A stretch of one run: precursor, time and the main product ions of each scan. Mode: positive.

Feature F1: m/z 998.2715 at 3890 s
s (> 50 %) | 237.0790
m (15–50 %) | 239.0754, 238.0796
w (≤ 15 %) | 871.9792, 754.5101, 322.9464, 311.0992, 225.0407, 223.0633, 163.0626

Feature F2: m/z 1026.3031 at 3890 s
s (> 50 %) | 977.3654
m (15–50 %) | 1008.0834, 237.0610
w (≤ 15 %) | 1009.0989, 967.8346, 949.4131, 948.7886, 755.3444, 681.3021, 429.1599

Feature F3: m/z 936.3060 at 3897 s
s (> 50 %) | 237.0792
m (15–50 %) | 305.9808
w (≤ 15 %) | 651.4427, 590.2733, 359.2183, 333.2031, 306.9803, 105.1098, 104.1065, 101.0389

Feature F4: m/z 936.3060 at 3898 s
s (> 50 %) | 237.0795
w (≤ 15 %) | 918.7288, 917.8180, 607.0859, 459.2315, 429.1086, 371.1652, 355.0490, 311.0699, 207.0366

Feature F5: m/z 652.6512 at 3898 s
s (> 50 %) | 634.6660
w (≤ 15 %) | 635.5120, 607.4280, 589.4907, 311.3332

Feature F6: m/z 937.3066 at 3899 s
s (> 50 %) | 237.0712
m (15–50 %) | 920.6896, 919.8025, 311.1473, 239.0979, 238.0350
w (≤ 15 %) | 373.1051, 371.1326, 357.1254, 355.2325

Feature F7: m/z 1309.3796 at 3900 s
s (> 50 %) | 1275.5564, 1261.3992
m (15–50 %) | 1260.0111, 429.1941
w (≤ 15 %) | 1292.2065, 1266.8811, 1250.2877, 1245.5956, 1193.5894, 1051.9049

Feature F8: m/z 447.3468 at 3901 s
s (> 50 %) | 289.1367, 141.0824
m (15–50 %) | 307.1621, 99.0936, 85.0990
w (≤ 15 %) | 431.1901, 148.9742

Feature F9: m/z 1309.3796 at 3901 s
s (> 50 %) | 1260.4388
m (15–50 %) | 1274.4575, 1259.6908, 503.2043, 355.0841
w (≤ 15 %) | 1291.3038, 1249.8818, 1248.8958, 577.1482, 356.0646

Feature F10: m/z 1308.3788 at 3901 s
s (> 50 %) | 1259.2173
m (15–50 %) | 1273.3628, 429.1586, 355.0292
w (≤ 15 %) | 1290.3223, 1243.0273, 725.1443, 503.0778, 341.0808, 324.9827

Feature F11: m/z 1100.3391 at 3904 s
s (> 50 %) | 237.0790
m (15–50 %) | 238.0796
w (≤ 15 %) | 311.0988, 239.0760, 225.0423, 223.0632, 163.0599

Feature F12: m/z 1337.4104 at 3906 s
s (> 50 %) | 1275.4270, 429.1079, 357.1031, 355.1372
m (15–50 %) | 1261.2076, 504.1848, 431.1859, 356.0528, 342.0693, 340.9888

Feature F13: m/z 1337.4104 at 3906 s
s (> 50 %) | 1274.6422, 429.1764, 355.2072
m (15–50 %) | 1260.3074, 503.2919, 430.1290, 356.0852, 341.0826
w (≤ 15 %) | 577.1087, 371.2076

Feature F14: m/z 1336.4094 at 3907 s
s (> 50 %) | 429.1114, 355.0337
m (15–50 %) | 1259.2408, 503.1300, 341.0539, 281.1035
w (≤ 15 %) | 1273.3361, 430.0819, 371.2922, 325.0467

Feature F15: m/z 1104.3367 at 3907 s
s (> 50 %) | 237.0789
m (15–50 %) | 239.0758, 238.0798
w (≤ 15 %) | 313.0938, 311.0980, 240.0759, 225.0458, 224.0627, 223.0630, 163.0605

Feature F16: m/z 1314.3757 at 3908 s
s (> 50 %) | 1298.7987, 1298.5184, 1262.5656
m (15–50 %) | 1220.6177, 1076.8102, 940.0947, 749.3267, 557.9324, 445.7364, 127.0244

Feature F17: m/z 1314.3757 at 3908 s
s (> 50 %) | 1265.3962
m (15–50 %) | 1279.3777
w (≤ 15 %) | 1264.0098, 505.2456, 357.1956

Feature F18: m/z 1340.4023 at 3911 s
s (> 50 %) | 1277.2085, 1263.3406, 431.2325, 430.2093, 357.1528, 355.0901
m (15–50 %) | 429.1882, 356.0998, 282.0609, 281.1379

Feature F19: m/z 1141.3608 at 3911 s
s (> 50 %) | 1123.0742, 1111.4543, 1090.3187, 1081.9469, 1079.9343, 996.0222, 933.8837, 828.4913, 461.8528, 369.2553

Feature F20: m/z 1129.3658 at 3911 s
s (> 50 %) | 1053.4408
m (15–50 %) | 1084.7886
w (≤ 15 %) | 1112.1470, 1070.2456, 1052.4767, 831.3943, 429.2146, 371.0744, 355.1358, 342.1136

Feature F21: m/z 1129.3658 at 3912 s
s (> 50 %) | 1052.4583
m (15–50 %) | 1112.0220, 1084.7716, 1083.7999, 1051.7896
w (≤ 15 %) | 1053.6714, 941.9185, 425.4156, 281.0363, 237.9781

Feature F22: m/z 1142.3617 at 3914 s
s (> 50 %) | 503.2563, 445.2043, 429.1664, 371.1321, 355.0975, 341.2108
m (15–50 %) | 1127.1746, 959.0905, 519.2460, 281.0286

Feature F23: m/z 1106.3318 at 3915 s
s (> 50 %) | 239.0759, 237.0794
m (15–50 %) | 240.0776, 238.0799
w (≤ 15 %) | 576.5947, 241.0739, 240.8462, 223.0652, 163.0603, 137.9886

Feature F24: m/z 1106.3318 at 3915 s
s (> 50 %) | 1057.3071
m (15–50 %) | 1106.3192
w (≤ 15 %) | 1056.5963, 1055.7244, 833.3204, 236.9981

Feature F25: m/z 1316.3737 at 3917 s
s (> 50 %) | 1316.3907
w (≤ 15 %) | 1267.3997

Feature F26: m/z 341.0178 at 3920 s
s (> 50 %) | 326.0564, 324.9692
m (15–50 %) | 323.1948, 281.2648
w (≤ 15 %) | 322.2111, 299.2608, 296.1893, 295.3549, 280.1720, 267.1865

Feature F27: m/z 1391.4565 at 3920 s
s (> 50 %) | 1373.2131, 1081.5393
m (15–50 %) | 1345.3573, 1186.3757, 1002.8920, 642.6140

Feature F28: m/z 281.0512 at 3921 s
s (> 50 %) | 281.0515
m (15–50 %) | 265.0199
w (≤ 15 %) | 268.0004, 266.9995, 266.0201, 256.1467, 248.9916, 217.8470, 159.1695, 97.9769

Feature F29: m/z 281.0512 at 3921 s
s (> 50 %) | 263.2181
m (15–50 %) | 264.2224, 245.2126, 235.1432
w (≤ 15 %) | 223.1449, 221.2285, 206.9491, 189.0718, 169.1356, 113.1368

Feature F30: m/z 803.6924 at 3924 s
s (> 50 %) | 184.0286
m (15–50 %) | 785.8020, 662.7009
w (≤ 15 %) | 784.7991, 760.5919, 759.5972, 744.6328, 185.9993, 185.0031

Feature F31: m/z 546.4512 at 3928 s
s (> 50 %) | 447.3205
m (15–50 %) | 529.4139, 528.4958
w (≤ 15 %) | 537.7829, 527.4966, 510.5676, 501.4208, 490.5759, 483.4278, 276.2031

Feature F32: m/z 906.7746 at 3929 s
s (> 50 %) | 889.8091, 888.8740, 871.8191, 855.8138, 633.5548, 615.5743, 605.4803, 429.1096
m (15–50 %) | 824.7719, 577.5927

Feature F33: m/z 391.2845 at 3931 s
s (> 50 %) | 279.1094, 148.9893
m (15–50 %) | 261.1081, 166.9842, 113.0796
w (≤ 15 %) | 374.1993, 373.3114, 279.8067

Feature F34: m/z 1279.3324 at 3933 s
s (> 50 %) | 445.1361, 429.1479, 355.2276, 341.0631
m (15–50 %) | 431.2939, 373.0723, 357.0512, 355.9954, 342.3412, 266.9367

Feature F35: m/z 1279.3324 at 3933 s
s (> 50 %) | 446.1004, 445.1096, 429.1504, 371.0350, 356.1041, 355.1991, 341.1450
m (15–50 %) | 503.2267, 430.3088, 372.1509

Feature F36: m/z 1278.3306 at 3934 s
s (> 50 %) | 445.1404, 429.0443, 371.0750, 355.0508, 340.9743
m (15–50 %) | 519.0612, 503.0867, 324.9104, 281.0192
w (≤ 15 %) | 266.9235

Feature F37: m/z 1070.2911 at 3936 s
s (> 50 %) | 237.0333
m (15–50 %) | 429.1037, 355.0815, 311.0589
w (≤ 15 %) | 681.2198, 607.1933, 445.1102, 385.1021, 371.1519, 341.0341

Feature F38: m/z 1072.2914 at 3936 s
s (> 50 %) | 237.0792
m (15–50 %) | 239.0760, 238.0795
w (≤ 15 %) | 355.0688, 311.0984, 223.0631

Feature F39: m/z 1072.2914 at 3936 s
s (> 50 %) | 237.0139
m (15–50 %) | 311.0735, 239.1182, 238.0039
w (≤ 15 %) | 429.0891, 371.1411, 356.0597, 355.0237, 340.9599, 313.0998

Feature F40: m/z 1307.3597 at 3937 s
s (> 50 %) | 1289.0328, 1247.5441, 445.2592, 429.1411, 355.0771
m (15–50 %) | 1014.0667, 942.8065, 519.2582, 446.1272, 371.1602

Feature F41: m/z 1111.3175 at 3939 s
s (> 50 %) | 1095.0454, 1052.1543
m (15–50 %) | 1094.0585, 1032.8877, 988.9388, 980.4500, 966.1649, 955.5425, 911.9636, 711.0194

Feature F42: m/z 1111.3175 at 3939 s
s (> 50 %) | 1094.0818, 1093.0527
m (15–50 %) | 1095.0641, 1081.5951, 1076.3214, 1051.0752, 1024.1664, 883.2992, 836.8114, 823.8339

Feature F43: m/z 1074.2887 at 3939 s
s (> 50 %) | 237.0793
m (15–50 %) | 239.0763, 238.0800
w (≤ 15 %) | 357.0710, 355.0717, 313.0971, 311.1000, 240.0768, 223.0634, 163.0607

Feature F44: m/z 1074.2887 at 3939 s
s (> 50 %) | 237.0006
m (15–50 %) | 431.1408, 311.0273, 239.0321, 237.9741
w (≤ 15 %) | 371.1435, 357.1019, 355.0428, 313.0817, 312.1602

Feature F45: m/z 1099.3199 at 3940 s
s (> 50 %) | 1081.0945, 1022.4484
m (15–50 %) | 1081.9453, 1054.0645, 1039.4165, 1035.9602, 890.1614, 428.9552, 354.9746, 236.9712

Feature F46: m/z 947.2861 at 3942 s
s (> 50 %) | 928.8639, 883.8138
m (15–50 %) | 929.8188, 889.6781, 887.9550, 887.1589, 885.1139, 775.3369, 663.5933, 651.9058

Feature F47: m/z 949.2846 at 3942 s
s (> 50 %) | 931.9368, 864.8031
m (15–50 %) | 930.8456, 918.8400, 886.9232, 839.6145, 753.8029, 689.6757, 619.6060, 295.3263

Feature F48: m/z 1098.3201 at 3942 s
s (> 50 %) | 1080.1108, 1021.4639
m (15–50 %) | 1080.9286, 1062.0149, 1040.3617, 1039.1261, 982.9305, 842.5850, 311.1069, 237.0793

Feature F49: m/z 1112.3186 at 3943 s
s (> 50 %) | 1065.3844
m (15–50 %) | 1097.0637, 1077.9363, 1066.4951, 1037.3041, 1006.8226, 831.7117, 829.2595, 810.7128, 429.1072

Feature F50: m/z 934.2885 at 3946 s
s (> 50 %) | 915.8983, 429.1260
m (15–50 %) | 916.8987, 888.8864, 871.1720, 633.5935, 606.6113, 605.6224, 355.1327, 345.2655

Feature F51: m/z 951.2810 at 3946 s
s (> 50 %) | 933.5364, 342.0197, 280.9146, 237.0356
m (15–50 %) | 919.0753, 889.9430, 517.5326, 400.1676, 372.2939, 248.9006

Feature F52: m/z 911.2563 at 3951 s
s (> 50 %) | 361.0264, 360.0309, 358.0672, 357.0685, 356.0709, 355.0696, 343.0159, 225.0431, 221.0847, 149.0450

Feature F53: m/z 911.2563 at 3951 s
s (> 50 %) | 433.0582, 432.0657, 431.0768, 430.0909, 357.0539
m (15–50 %) | 429.0642, 358.0344, 356.0602, 355.0626, 342.9885

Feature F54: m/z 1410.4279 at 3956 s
s (> 50 %) | 1367.1642
m (15–50 %) | 1392.4963, 1368.2476
w (≤ 15 %) | 1062.0880

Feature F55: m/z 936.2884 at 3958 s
s (> 50 %) | 917.8734, 654.5953, 371.2723, 305.9516
m (15–50 %) | 890.8420, 833.8171, 684.3580, 683.3561, 579.7821, 355.1613

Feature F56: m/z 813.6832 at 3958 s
s (> 50 %) | 183.9861
m (15–50 %) | 795.7994
w (≤ 15 %) | 754.6538, 753.6217, 628.6155

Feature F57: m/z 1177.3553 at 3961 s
s (> 50 %) | 237.0791
m (15–50 %) | 239.0760, 238.0798
w (≤ 15 %) | 312.0984, 311.0980, 299.0603, 224.0630, 223.0633, 163.0605, 149.0445

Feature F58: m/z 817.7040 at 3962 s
s (> 50 %) | 184.0091
m (15–50 %) | 799.7435, 184.9986
w (≤ 15 %) | 798.7921, 185.9902

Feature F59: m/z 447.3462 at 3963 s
s (> 50 %) | 289.0861, 141.0820
m (15–50 %) | 307.1759, 85.0828
w (≤ 15 %) | 431.2050, 149.0529

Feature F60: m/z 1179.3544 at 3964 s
s (> 50 %) | 237.0792
m (15–50 %) | 239.0757, 238.0798
w (≤ 15 %) | 314.0962, 313.0970, 312.0993, 311.0979, 240.0770, 223.0639, 163.0607

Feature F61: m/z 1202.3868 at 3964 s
s (> 50 %) | 1126.4387
m (15–50 %) | 1125.4889
w (≤ 15 %) | 1185.6492, 936.5862, 931.7428, 904.8971, 837.9554, 811.4723, 784.4414, 607.2032

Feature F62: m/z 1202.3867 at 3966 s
s (> 50 %) | 1125.2839
w (≤ 15 %) | 1185.1626, 1153.2499, 1126.2069, 1023.1006, 998.9106, 837.7749, 764.5945, 429.3055, 355.1977

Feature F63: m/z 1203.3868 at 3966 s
s (> 50 %) | 1128.2355
m (15–50 %) | 1146.7445, 1131.0514, 807.6118, 505.0245
w (≤ 15 %) | 1175.8018, 980.3728, 843.8396, 837.8105, 358.0933

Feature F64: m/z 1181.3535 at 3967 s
s (> 50 %) | 239.0760, 237.0793
m (15–50 %) | 240.0768, 238.0800
w (≤ 15 %) | 1000.9479, 241.0713, 225.0535, 223.0640, 183.9076, 163.0600

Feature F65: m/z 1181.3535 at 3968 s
s (> 50 %) | 1132.3962
m (15–50 %) | 1131.6671
w (≤ 15 %) | 1130.6533, 908.3534

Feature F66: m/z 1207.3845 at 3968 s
s (> 50 %) | 1189.2089
m (15–50 %) | 1190.0170, 1147.9159, 1130.3799, 1045.7848, 1025.0992, 955.4364, 859.7484, 745.2689, 480.1580

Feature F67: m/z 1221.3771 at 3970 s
s (> 50 %) | 1175.3749, 1172.4205, 1134.1282, 1080.0673, 824.6703, 720.3081, 655.7697, 630.5910, 614.3492, 504.2348

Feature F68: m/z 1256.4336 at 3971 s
s (> 50 %) | 1239.2388, 1197.9865, 1073.9604, 1067.0997, 987.8221, 965.8076, 837.7594
m (15–50 %) | 853.9675, 821.9032, 652.4423

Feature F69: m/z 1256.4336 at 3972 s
s (> 50 %) | 1238.3132, 1197.9938, 1197.0603, 1196.1802
m (15–50 %) | 1239.2500, 1220.0780, 1199.0149, 939.2958, 845.8048, 405.3499

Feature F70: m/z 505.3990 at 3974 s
s (> 50 %) | 487.4942, 283.0367, 281.0193
m (15–50 %) | 489.1214, 488.2911, 460.3170, 445.3608, 417.0280, 343.0516, 282.0209

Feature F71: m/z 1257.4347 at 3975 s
s (> 50 %) | 1241.2493
m (15–50 %) | 1242.2694, 1200.0165, 1076.8345, 1010.1145, 975.7998, 902.5500, 808.7422, 567.7051, 550.5338

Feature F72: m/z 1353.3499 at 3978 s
s (> 50 %) | 445.1323, 371.1772, 355.1223, 341.1095
m (15–50 %) | 1335.4043, 503.2068, 430.0942, 429.0666, 356.0741, 326.1299

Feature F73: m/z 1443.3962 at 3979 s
s (> 50 %) | 1386.1384, 1384.5723, 1370.3760, 1287.2405, 1074.0995, 869.6023, 837.7611, 503.2539
m (15–50 %) | 1426.2473, 1302.9655

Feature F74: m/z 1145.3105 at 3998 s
s (> 50 %) | 237.0790
m (15–50 %) | 239.0759, 238.0796
w (≤ 15 %) | 359.0280, 355.0690, 311.0982, 223.0634, 163.0610

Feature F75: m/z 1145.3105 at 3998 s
s (> 50 %) | 237.0249
m (15–50 %) | 445.1907, 429.1327, 356.1591, 355.0594, 311.1391, 238.0647
w (≤ 15 %) | 1114.4692, 431.1692, 371.1665

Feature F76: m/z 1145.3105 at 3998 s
s (> 50 %) | 237.1161
m (15–50 %) | 830.1974, 430.2225, 429.1869, 371.1194, 355.1149, 311.1159, 238.0616
w (≤ 15 %) | 459.1948, 372.1189

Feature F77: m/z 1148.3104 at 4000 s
s (> 50 %) | 237.0792
m (15–50 %) | 239.0757, 238.0798
w (≤ 15 %) | 355.0692, 311.0990, 240.0775, 225.0582, 223.0633

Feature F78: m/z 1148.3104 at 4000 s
s (> 50 %) | 238.9651, 236.9849
m (15–50 %) | 1116.3219, 447.1075, 431.1623, 371.0406, 357.1311, 355.0698, 311.0733, 238.0428

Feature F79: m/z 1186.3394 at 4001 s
s (> 50 %) | 1169.9589, 1169.1794, 837.7074
m (15–50 %) | 1127.1577, 1106.3473, 1064.0391, 1057.0680, 899.1464, 824.9366, 788.5879

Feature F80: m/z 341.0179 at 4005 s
s (> 50 %) | 326.0880, 324.9755, 323.3322, 281.2662
m (15–50 %) | 322.3684, 305.2127
w (≤ 15 %) | 297.2884, 267.2334, 253.2729, 211.0963

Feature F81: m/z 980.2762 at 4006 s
s (> 50 %) | 359.0284, 355.0698, 341.0179, 299.0618, 281.0511, 225.0429, 221.0843, 149.0449
m (15–50 %) | 415.0366, 285.0095

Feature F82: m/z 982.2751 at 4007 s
s (> 50 %) | 359.0285, 355.0697, 299.0619, 281.0514, 225.0427, 221.0843, 149.0449
m (15–50 %) | 357.0673, 341.0176, 239.0950

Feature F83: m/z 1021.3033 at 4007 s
s (> 50 %) | 1004.0522, 1002.9270
m (15–50 %) | 962.3444, 957.9484, 945.7589, 939.8497, 838.8235, 837.8013, 835.7631, 817.6805

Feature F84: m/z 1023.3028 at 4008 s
s (> 50 %) | 1007.3412, 1006.1028, 1004.9092, 964.8931, 881.9249, 835.6493, 731.6340
m (15–50 %) | 866.1119, 837.8076, 831.4554

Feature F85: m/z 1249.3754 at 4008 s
s (> 50 %) | 237.0794
w (≤ 15 %) | 1160.0428, 904.4490, 580.1473, 280.3422, 239.0786, 238.0801, 223.0634, 169.1366, 163.0614

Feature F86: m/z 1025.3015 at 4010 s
s (> 50 %) | 1008.0851, 1006.9714, 965.1406
m (15–50 %) | 937.3152, 837.9763, 823.9675, 519.1000, 430.1050, 371.1196, 267.9890

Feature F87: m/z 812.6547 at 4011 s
s (> 50 %) | 627.5947
m (15–50 %) | 795.6830, 753.5809, 184.1116
w (≤ 15 %) | 794.8779, 752.7662, 725.6523, 671.6896, 605.6987, 197.0209

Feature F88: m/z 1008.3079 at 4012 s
s (> 50 %) | 990.9977, 990.0042, 429.1848
m (15–50 %) | 991.8301, 922.6335, 862.7913, 683.7045, 503.2570, 431.2997, 281.0634

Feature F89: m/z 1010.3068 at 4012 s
s (> 50 %) | 992.9548, 992.1564
m (15–50 %) | 505.2088
w (≤ 15 %) | 936.9603, 926.8163, 847.7959, 727.6187, 706.4226, 681.7062, 433.3000

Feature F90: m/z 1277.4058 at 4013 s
s (> 50 %) | 1259.1721, 1200.3368, 767.6112
m (15–50 %) | 1260.3108, 1250.0753, 1228.6638, 1121.9652, 839.6478, 733.6030, 695.5966

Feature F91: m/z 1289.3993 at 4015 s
s (> 50 %) | 1245.7338, 1083.6011, 975.8743, 920.7494, 919.7947, 912.9370, 790.9089, 628.8470
m (15–50 %) | 1211.5164, 1026.2771

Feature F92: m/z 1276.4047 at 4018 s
s (> 50 %) | 1199.2966
m (15–50 %) | 1037.8174, 774.6650
w (≤ 15 %) | 1136.7185, 1135.2327, 901.0101, 698.5663, 550.0990, 429.1552, 407.2938

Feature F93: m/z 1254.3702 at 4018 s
s (> 50 %) | 1205.2773
m (15–50 %) | 1254.3837
w (≤ 15 %) | 1204.0985, 983.3380

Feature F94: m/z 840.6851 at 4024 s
s (> 50 %) | 780.6591
m (15–50 %) | 823.7932, 781.6663, 655.5974
w (≤ 15 %) | 795.6085, 793.6156, 779.7362, 763.5787, 656.7396, 196.9989

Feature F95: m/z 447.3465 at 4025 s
s (> 50 %) | 289.0895, 141.0461
m (15–50 %) | 307.1834, 99.1004, 85.1215
w (≤ 15 %) | 431.1515, 287.8372, 149.0519

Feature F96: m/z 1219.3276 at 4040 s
s (> 50 %) | 1188.3915, 1187.3156, 905.3738, 757.2976, 681.4735, 445.1444, 356.2873, 355.2144, 313.1649, 311.0601

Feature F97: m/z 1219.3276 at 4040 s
s (> 50 %) | 830.4231, 756.2515, 681.3327, 504.1396, 356.0899, 355.0336, 340.9925
m (15–50 %) | 372.2070, 371.1732, 281.0464

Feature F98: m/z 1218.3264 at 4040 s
s (> 50 %) | 903.3694, 681.2197, 607.2048, 459.2306, 429.1830, 385.1929, 355.1155, 341.0974, 311.1162
m (15–50 %) | 829.3375

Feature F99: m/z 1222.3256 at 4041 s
s (> 50 %) | 1204.2697, 1190.5198, 1188.3022, 609.3429, 459.2536, 447.1403, 357.1067, 343.1213, 311.2088, 281.0508

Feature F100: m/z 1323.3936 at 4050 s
s (> 50 %) | 237.0791
m (15–50 %) | 1298.5619, 238.0802
w (≤ 15 %) | 1262.3058, 945.9592, 634.6387, 594.1342, 402.3501, 310.7387, 239.0764

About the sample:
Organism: Mus musculus
Acquired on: LTQ Orbitrap Velos Pro
Method: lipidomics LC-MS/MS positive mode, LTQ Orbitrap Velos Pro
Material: lung
Time: 4 days
Title: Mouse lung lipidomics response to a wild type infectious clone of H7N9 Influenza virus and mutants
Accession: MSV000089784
